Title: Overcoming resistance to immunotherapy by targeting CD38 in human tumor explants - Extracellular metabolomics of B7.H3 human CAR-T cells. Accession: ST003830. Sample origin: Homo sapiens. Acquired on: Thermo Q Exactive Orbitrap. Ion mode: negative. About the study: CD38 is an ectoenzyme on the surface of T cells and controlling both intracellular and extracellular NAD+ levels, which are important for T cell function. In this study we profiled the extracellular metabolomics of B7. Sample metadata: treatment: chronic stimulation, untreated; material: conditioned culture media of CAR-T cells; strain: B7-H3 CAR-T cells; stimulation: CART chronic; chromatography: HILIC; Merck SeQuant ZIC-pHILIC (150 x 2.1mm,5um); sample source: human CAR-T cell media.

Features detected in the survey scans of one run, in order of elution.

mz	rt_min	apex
230.947	18.02	2.3e5
693.763	18.04	2.3e6
946.666	18.04	1.9e6
746.744	18.04	1.6e6
587.797	18.04	1.5e6
779.732	18.04	1.4e6
885.697	18.04	8.5e5
852.712	18.04	7.9e5
534.814	18.04	7.4e5
727.251	18.04	6.8e5
807.714	18.04	5.6e5
674.269	18.04	5.4e5
924.682	18.04	4.7e5
958.676	18.04	4.7e5
843.384	18.04	4.2e5
747.247	18.04	3.7e5
100.982	18.04	3.7e5
670.762	18.04	3.4e5
567.801	18.05	1.9e6
461.836	18.05	1.6e6
668.763	18.05	1.0e6
701.750	18.05	8.3e5
754.733	18.05	7.5e5
302.890	18.05	6.8e5
694.265	18.05	5.3e5
554.811	18.05	3.9e5
200.957	18.05	3.5e5
588.299	18.05	2.6e5
496.825	18.05	2.3e5
734.736	18.07	2.4e6
342.882	18.07	1.4e6
409.356	18.07	1.1e6
500.823	18.07	1.1e6
595.784	18.07	1.0e6
648.767	18.07	9.3e5
575.788	18.07	8.8e5
356.374	18.07	7.8e5
376.370	18.07	6.2e5
787.719	18.07	5.6e5
860.699	18.07	5.3e5
762.721	18.07	5.1e5
774.729	18.07	4.4e5
880.695	18.07	3.6e5
542.801	18.07	3.0e5
681.754	18.09	1.3e6
469.823	18.09	9.6e5
962.640	18.09	7.9e5
636.757	18.09	7.9e5
815.703	18.09	4.9e5
218.926	18.09	3.9e5
364.361	18.09	3.7e5
134.985	18.09	2.5e5
206.928	18.09	2.3e5
293.898	18.09	2.3e5
606.788	18.09	2.1e5
383.855	18.11	2.2e6
288.895	18.11	1.6e6
750.712	18.11	1.5e6
328.888	18.11	1.4e6
856.676	18.11	1.4e6
477.810	18.11	7.8e5
689.742	18.11	7.6e5
709.737	18.11	7.1e5
583.775	18.11	7.0e5
742.722	18.11	6.9e5
684.739	18.11	6.8e5
656.753	18.11	6.6e5
697.728	18.11	5.0e5
686.737	18.11	4.0e5
717.724	18.11	3.8e5
394.860	18.11	3.4e5
417.343	18.11	3.2e5
622.763	18.11	3.1e5
858.677	18.11	2.5e5
578.772	18.13	2.4e6
424.828	18.13	2.3e6
872.650	18.13	9.3e5
603.770	18.13	6.7e5
611.759	18.13	6.3e5
978.615	18.13	5.1e5
664.741	18.13	4.2e5
700.712	18.13	4.0e5
770.708	18.13	3.9e5
725.710	18.13	3.0e5
768.684	18.13	2.4e5
620.745	18.13	2.3e5
594.746	18.15	1.6e6
222.923	18.15	1.5e6
371.846	18.15	1.5e6
766.685	18.15	8.9e5
391.842	18.15	8.7e5
516.797	18.15	8.4e5
540.777	18.15	6.6e5
591.761	18.15	5.1e5
672.727	18.15	4.4e5
599.748	18.15	3.9e5
733.698	18.15	3.4e5
425.330	18.15	3.2e5
410.833	18.15	3.1e5
619.746	18.15	2.9e5
994.589	18.15	2.9e5
286.896	18.15	2.1e5
554.754	18.17	2.5e6
156.952	18.17	2.3e6
660.719	18.17	1.4e6
140.939	18.17	9.3e5
532.771	18.17	8.1e5
440.802	18.17	7.0e5
485.797	18.17	6.3e5
379.833	18.17	5.6e5
782.659	18.17	5.5e5
888.623	18.17	5.4e5
344.862	18.17	5.0e5
652.732	18.17	4.5e5
399.829	18.17	3.2e5
596.744	18.17	3.2e5
721.689	18.17	3.0e5
774.673	18.17	2.9e5
680.717	18.17	2.7e5
388.851	18.17	2.2e5
286.916	18.17	2.1e5
688.703	18.17	2.1e5
676.694	18.19	7.7e5
300.872	18.19	6.4e5
798.632	18.19	4.7e5
493.784	18.19	4.4e5
426.807	18.19	4.4e5
607.735	18.19	4.3e5
272.900	18.19	2.8e5
654.711	18.19	2.8e5
627.733	18.19	2.8e5
716.685	18.19	2.7e5
539.782	18.19	2.5e5
635.720	18.19	2.4e5
638.737	18.19	2.1e5
306.867	18.19	2.0e5
118.957	18.21	1.3e6
610.721	18.21	6.5e5
501.771	18.21	4.3e5
180.938	18.21	3.4e5
615.724	18.21	3.1e5
387.820	18.21	3.0e5
668.705	18.21	2.6e5
669.705	18.21	2.4e5
282.902	18.21	2.4e5
407.816	18.21	2.3e5
623.711	18.21	2.0e5
570.728	18.23	1.5e6
304.869	18.23	1.2e6
572.726	18.23	4.2e5
904.597	18.23	3.2e5
920.570	18.23	2.2e5
504.755	18.25	1.8e6
586.701	18.25	9.0e5
161.957	18.25	8.6e5
141.973	18.25	7.0e5
548.744	18.25	5.9e5
119.001	18.25	5.5e5
196.906	18.25	5.0e5
442.781	18.25	4.5e5
814.606	18.25	4.2e5
626.695	18.25	3.8e5
238.897	18.25	3.8e5
404.825	18.25	3.6e5
522.727	18.25	3.5e5
360.836	18.25	3.2e5
156.913	18.25	3.1e5
670.684	18.25	2.5e5
550.743	18.25	2.4e5
509.758	18.25	2.4e5
684.681	18.25	2.4e5
643.707	18.25	2.3e5
612.719	18.25	2.2e5
628.693	18.25	2.2e5
520.729	18.27	8.3e5
216.915	18.27	8.1e5
692.668	18.27	6.2e5
482.735	18.27	5.0e5
564.720	18.27	4.2e5
282.887	18.27	4.0e5
602.675	18.27	3.6e5
588.700	18.27	3.2e5
580.694	18.27	2.8e5
830.580	18.27	2.3e5
74.968	18.27	2.2e5
158.950	18.27	2.2e5
154.915	18.29	1.9e6
292.827	18.29	1.4e6
480.737	18.29	1.3e6
320.843	18.29	1.1e6
414.765	18.29	8.6e5
360.797	18.29	8.2e5
200.903	18.29	6.5e5
456.776	18.29	3.6e5
298.861	18.29	3.6e5
708.641	18.29	3.5e5
260.905	18.29	3.1e5
536.703	18.29	2.6e5
322.841	18.29	2.6e5
631.698	18.29	2.1e5
